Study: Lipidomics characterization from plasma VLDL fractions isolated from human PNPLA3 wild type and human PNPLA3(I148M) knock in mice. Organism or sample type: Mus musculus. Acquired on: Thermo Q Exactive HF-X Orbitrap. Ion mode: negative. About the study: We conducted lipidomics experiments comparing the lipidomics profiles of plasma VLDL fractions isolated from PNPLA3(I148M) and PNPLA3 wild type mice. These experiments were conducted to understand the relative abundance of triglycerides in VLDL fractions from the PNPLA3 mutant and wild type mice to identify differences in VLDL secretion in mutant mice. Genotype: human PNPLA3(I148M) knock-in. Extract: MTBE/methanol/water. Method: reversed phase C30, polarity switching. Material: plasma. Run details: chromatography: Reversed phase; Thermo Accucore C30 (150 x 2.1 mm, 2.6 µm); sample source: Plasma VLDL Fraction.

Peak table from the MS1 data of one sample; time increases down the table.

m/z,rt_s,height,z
367.9071,1236,7.7e4,-
348.8701,1237,1.3e5,-
743.5957,1237,9.5e4,-
586.9032,1238,1.2e5,-
511.4739,1238,1.0e5,-
584.9059,1239,1.3e5,-
399.1501,1239,9.5e4,-
471.1464,1239,5.6e4,-
568.8918,1240,9.6e4,-
737.5814,1240,9.3e4,-
317.9656,1240,8.1e4,-
358.0859,1241,1.0e5,-
245.9889,1241,7.8e4,-
208.0726,1241,5.8e4,-
427.1569,1243,8.6e4,-
508.8941,1243,8.4e4,-
565.5569,1244,2.0e5,-
580.5765,1244,8.6e4,-
285.9674,1244,7.6e4,-
208.0493,1244,6.5e4,-
507.8757,1244,5.8e4,-
719.5867,1245,1.2e5,-
588.8355,1245,1.1e5,-
344.0909,1245,9.4e4,-
243.1173,1245,8.8e4,-
341.1083,1245,8.1e4,-
622.8620,1245,7.0e4,-
460.8921,1246,1.0e5,-
539.5051,1246,8.3e4,-
679.6619,1246,7.2e4,-
247.0940,1247,8.9e4,-
552.5447,1247,8.7e4,-
229.9374,1247,8.3e4,-
439.8890,1247,8.3e4,-
255.1098,1247,7.5e4,-
371.1689,1247,6.1e4,-
248.9366,1248,1.5e5,-
278.1109,1248,1.4e5,-
455.1517,1248,1.3e5,-
456.8979,1248,1.2e5,-
232.9319,1248,1.2e5,-
455.4115,1248,1.2e5,-
362.9416,1248,1.0e5,-
566.5608,1248,9.8e4,-
280.9310,1248,9.2e4,-
307.1095,1248,9.1e4,-
535.9357,1248,7.9e4,-
365.1351,1248,6.5e4,-
472.9363,1249,1.6e5,-
471.4047,1249,1.0e5,-
301.0768,1249,1.0e5,-
249.1497,1249,9.8e4,-
594.9636,1249,8.6e4,-
854.9616,1249,8.2e4,-
396.8916,1250,1.7e5,-
482.9576,1250,1.7e5,-
329.1584,1250,1.2e5,-
572.8218,1250,1.2e5,-
421.9424,1250,1.1e5,-
492.8560,1250,1.0e5,-
221.1542,1250,9.4e4,-
514.8937,1250,9.2e4,-
470.9129,1250,8.6e4,-
534.8670,1250,7.0e4,-
594.5915,1250,6.4e4,-
522.9109,1251,1.1e5,-
514.4544,1251,1.1e5,-
269.1401,1251,7.7e4,-
258.1215,1251,7.5e4,-
407.1460,1251,5.4e4,-
484.9551,1252,1.5e5,-
504.8769,1252,7.4e4,-
472.9130,1252,7.1e4,-
480.9596,1252,7.1e4,-
590.8321,1252,6.5e4,-
348.8699,1252,1.4e5,-
248.7295,1252,1.4e5,-
514.9216,1252,1.2e5,-
542.4859,1252,1.0e5,-
315.1035,1252,9.6e4,-
247.7946,1252,8.7e4,-
250.1600,1252,8.4e4,-
276.1036,1252,8.2e4,-
294.1793,1253,9.6e4,-
385.1344,1253,9.0e4,-
510.8824,1253,8.0e4,-
203.0205,1254,7.0e4,-
622.8619,1254,6.8e4,-
286.0268,1254,6.7e4,-
390.8710,1254,6.4e4,-
262.0752,1255,1.5e5,-
556.8714,1255,9.8e4,-
736.5861,1255,9.7e4,-
485.1617,1255,7.0e4,-
237.0875,1255,6.2e4,-
248.8306,1256,1.2e5,-
362.8760,1256,1.1e5,-
384.0837,1256,1.0e5,-
426.9511,1256,9.2e4,-
511.4738,1256,8.9e4,-
315.1424,1256,8.0e4,-
383.1192,1256,7.9e4,-
246.9775,1256,5.5e4,-
224.9323,1257,1.7e5,-
623.5993,1257,1.3e5,-
317.9655,1257,9.8e4,-
751.7179,1257,8.6e4,-
371.9016,1258,1.4e5,-
539.5054,1258,1.2e5,-
212.9107,1258,1.0e5,-
715.6135,1258,7.4e4,-
286.1163,1258,7.2e4,-
317.0822,1258,7.0e4,-
387.1150,1258,5.4e4,-
557.5022,1258,4.8e4,-
570.8900,1259,1.0e5,-
371.1688,1259,6.8e4,-
215.1281,1259,6.3e4,-
489.9298,1259,5.2e4,-
239.1294,1259,6.4e4,-
620.8643,1260,9.1e4,-
586.9036,1261,1.1e5,-
756.9456,1261,7.5e4,-
390.8706,1261,7.5e4,-
604.8516,1261,7.4e4,-
649.6511,1261,6.2e4,-
579.5729,1262,1.9e5,-
249.2137,1262,9.7e4,-
482.4662,1262,5.6e4,-
838.9489,1263,8.8e4,-
608.8467,1263,8.4e4,-
584.9068,1263,8.0e4,-
246.1211,1263,6.8e4,-
259.1050,1263,5.8e4,-
231.0484,1264,8.5e4,-
618.8683,1264,7.7e4,-
427.1564,1265,9.7e4,-
327.0928,1265,7.9e4,-
622.8621,1265,7.8e4,-
793.6294,1265,7.4e4,-
243.0605,1266,1.0e5,-
372.1267,1266,7.2e4,-
798.6069,1267,8.2e4,-
525.4711,1267,7.7e4,-
294.0975,1267,7.2e4,-
538.5293,1267,6.7e4,-
342.0534,1267,1.3e5,-
702.5892,1267,8.2e4,-
536.9292,1267,8.0e4,-
301.5265,1267,7.2e4,-
257.9186,1267,5.5e4,-
457.1671,1268,9.4e4,-
608.6079,1268,6.7e4,-
586.8381,1269,1.2e5,-
358.0858,1269,9.5e4,-
250.1599,1269,8.8e4,-
519.9196,1269,7.6e4,-
266.0752,1270,1.0e5,-
315.1035,1270,9.3e4,-
460.8918,1270,7.9e4,-
486.4237,1270,7.6e4,-
500.9066,1271,1.4e5,-
506.8723,1271,1.1e5,-
557.9176,1271,9.8e4,-
544.9669,1271,9.8e4,-
262.1237,1271,9.6e4,-
398.8868,1271,9.0e4,-
402.8851,1271,8.7e4,-
492.8560,1272,1.3e5,-
249.1162,1272,9.2e4,-
584.8411,1272,8.4e4,-
727.6480,1272,8.1e4,-
490.8590,1272,7.8e4,-
663.6668,1272,7.2e4,-
393.1303,1272,6.6e4,-
653.6089,1272,5.8e4,-
552.5449,1272,5.7e4,-
522.9116,1273,1.2e5,-
578.8695,1273,8.1e4,-
246.1211,1273,7.1e4,-
241.0948,1273,1.2e5,-
269.1401,1273,9.9e4,-
572.8225,1273,9.5e4,-
854.9610,1273,8.8e4,-
249.2194,1273,8.3e4,-
542.4863,1273,7.7e4,-
213.0990,1273,7.7e4,-
334.9977,1273,7.4e4,-
510.8822,1274,1.7e5,-
442.8946,1274,1.7e5,-
656.8861,1274,1.6e5,-
362.9415,1274,1.6e5,-
439.8890,1274,1.2e5,-
401.9257,1274,1.1e5,-
244.1067,1274,9.0e4,-
208.0494,1274,7.9e4,-
472.9135,1274,7.8e4,-
507.8768,1274,7.8e4,-
399.1503,1274,7.7e4,-
582.8814,1274,6.6e4,-
378.9187,1275,2.0e5,-
467.9479,1275,1.8e5,2
346.9975,1275,1.7e5,-
321.9442,1275,1.3e5,-
469.9137,1275,1.3e5,-
536.8852,1275,1.1e5,-
258.1215,1275,1.0e5,-
308.9164,1275,9.3e4,-
400.1089,1275,8.9e4,-
402.9848,1275,8.5e4,-
375.1523,1275,8.5e4,-
301.0770,1275,8.3e4,-
332.9228,1275,8.1e4,-
570.5171,1275,8.0e4,-
357.2296,1275,7.0e4,-
626.5803,1275,6.8e4,-
690.9555,1276,2.1e5,-
204.9701,1276,1.8e5,-
396.8912,1276,1.7e5,-
399.9602,1276,1.5e5,-
285.9673,1276,1.5e5,-
386.1299,1276,1.4e5,-
514.8939,1276,1.3e5,-
344.0911,1276,1.3e5,-
248.8262,1276,1.2e5,-
329.1584,1276,1.1e5,-
486.9522,1276,1.1e5,-
508.8942,1276,1.1e5,-
489.9303,1276,1.1e5,-
317.9656,1276,1.1e5,-
253.0891,1276,9.4e4,-
427.1063,1276,8.9e4,-
468.8973,1276,8.8e4,-
296.8898,1276,7.9e4,-
548.8826,1276,7.8e4,-
376.9044,1276,7.4e4,-
679.6625,1276,7.3e4,-
536.8641,1277,1.9e5,-
593.5886,1277,1.7e5,-
333.9384,1277,1.7e5,-
264.9344,1277,1.7e5,-
314.1090,1277,1.4e5,-
212.9876,1277,1.4e5,-
343.9260,1277,1.4e5,-
248.8291,1277,1.3e5,-
458.8949,1277,1.3e5,-
421.9425,1277,1.2e5,-
273.1205,1277,1.2e5,-
556.8713,1277,1.2e5,-
262.9896,1277,1.2e5,-
535.9355,1277,1.1e5,-
494.8530,1277,1.0e5,-
249.1496,1277,1.0e5,-
562.9434,1277,7.7e4,-
540.8586,1278,1.8e5,-
257.1255,1278,1.0e5,-
248.9237,1278,6.4e4,-
219.0983,1278,6.2e4,-
397.3689,1279,1.1e5,-
247.7946,1279,9.6e4,-
365.1351,1279,9.3e4,-
807.7802,1279,6.2e4,-
588.8352,1280,1.1e5,-
225.8970,1280,1.0e5,-
276.1036,1280,9.4e4,-
514.9216,1280,1.2e5,-
504.8787,1280,5.1e4,-
595.5685,1281,1.0e5,-
304.1266,1281,9.4e4,-
239.1293,1281,9.0e4,-
286.1161,1281,8.2e4,-
574.8844,1281,6.0e4,-
346.8723,1282,2.0e5,-
348.8699,1282,1.3e5,-
586.9035,1282,1.0e5,-
505.9037,1282,9.1e4,-
482.4666,1282,7.7e4,-
567.5368,1282,7.3e4,-
460.8925,1282,5.9e4,-
497.4401,1282,5.0e4,-
620.8643,1283,9.5e4,-
345.9828,1283,6.8e4,-
572.8877,1284,1.2e5,-
570.8899,1284,1.1e5,-
623.5994,1284,9.5e4,-
228.9939,1284,8.6e4,-
356.9817,1284,5.1e4,-
384.9486,1285,1.2e5,-
457.1668,1285,1.1e5,-
618.8679,1285,1.0e5,-
594.5920,1285,8.8e4,-
525.4711,1285,8.8e4,-
303.1320,1285,6.0e4,-
719.5873,1286,1.3e5,-
622.8617,1286,1.0e5,-
798.6066,1286,9.4e4,-
299.1482,1286,5.9e4,-
292.0903,1287,1.1e5,-
793.6300,1287,9.0e4,-
539.5052,1287,6.8e4,-
544.9671,1287,6.3e4,-
203.0206,1287,6.1e4,-
243.0604,1288,1.1e5,-
317.9656,1288,9.5e4,-
227.9816,1288,4.9e4,-
511.4738,1289,8.4e4,-
756.9456,1289,7.7e4,-
468.4505,1289,6.4e4,-
490.8590,1289,5.5e4,-
584.9059,1290,8.5e4,-
677.6832,1290,8.1e4,-
334.9976,1290,6.1e4,-
538.9263,1290,6.1e4,-
300.9762,1291,1.1e5,-
651.6308,1291,1.1e5,-
536.9290,1291,8.9e4,-
383.3539,1292,6.3e4,-
606.8487,1294,1.1e5,-
372.1266,1294,8.6e4,-
361.1484,1295,8.7e4,-
231.0487,1295,7.3e4,-
300.1316,1295,7.1e4,-
570.5175,1295,6.4e4,-
248.9376,1295,1.4e5,-
241.0945,1295,1.3e5,-
584.8407,1295,8.3e4,-
854.9616,1296,1.1e5,-
362.9415,1296,8.2e4,-
230.0414,1296,7.9e4,-
427.1564,1296,6.8e4,-
470.9393,1297,2.1e5,-
521.9144,1297,1.8e5,-
371.1688,1297,1.2e5,-
623.5994,1297,1.2e5,-
514.9217,1297,1.2e5,-
456.8980,1297,1.1e5,-
249.1496,1297,9.4e4,-
490.8585,1297,9.4e4,-
385.1349,1297,8.8e4,-
536.8853,1297,8.2e4,-
304.1265,1297,7.8e4,-
323.0357,1297,6.6e4,-
249.2136,1298,1.2e5,-
315.0819,1298,1.1e5,-
346.9973,1298,1.1e5,-
580.5768,1298,8.8e4,-
514.4546,1298,8.6e4,-
228.9940,1298,8.1e4,-
286.1166,1298,7.5e4,-
315.1036,1298,7.5e4,-
663.6680,1298,7.3e4,-
301.5252,1298,7.2e4,-
308.9162,1298,7.0e4,-
607.6043,1299,1.5e5,-
248.8271,1299,1.1e5,-
285.9674,1299,9.3e4,-
494.8530,1299,8.0e4,-
401.9257,1299,7.3e4,-
248.7295,1300,1.7e5,-
852.9642,1300,1.6e5,-
525.4714,1300,8.9e4,-
280.9309,1300,8.7e4,-
486.9522,1300,8.2e4,-
365.1350,1300,7.5e4,-
262.0751,1300,7.4e4,-
472.9124,1300,6.4e4,-
212.9107,1301,1.2e5,-
396.8914,1301,1.0e5,-
737.5815,1301,9.2e4,-
421.9426,1301,9.1e4,-
246.1212,1301,7.3e4,-
239.1294,1301,1.1e5,-
535.9352,1301,9.5e4,-
486.4238,1301,7.8e4,-
356.9789,1301,7.0e4,-
312.9187,1301,6.9e4,-
274.9768,1301,6.7e4,-
529.4715,1301,5.8e4,-
598.5486,1302,1.1e5,-
542.8550,1302,1.0e5,-
276.1038,1302,9.5e4,-
333.9384,1302,8.7e4,-
229.9375,1302,7.0e4,-
485.1619,1302,6.4e4,-
397.3690,1303,1.1e5,-
249.1175,1303,9.8e4,-
780.7517,1303,9.7e4,-
375.1644,1303,9.1e4,-
482.4668,1303,8.3e4,-
258.1214,1303,6.1e4,-
372.1265,1304,7.6e4,-
505.9041,1304,7.4e4,-
710.6496,1304,6.7e4,-
466.9448,1305,1.2e5,-
584.9063,1305,1.0e5,-
508.8941,1305,8.6e4,-
407.1459,1305,7.6e4,-
440.4195,1305,5.7e4,-
470.9128,1305,5.4e4,-
656.9489,1307,7.6e4,-
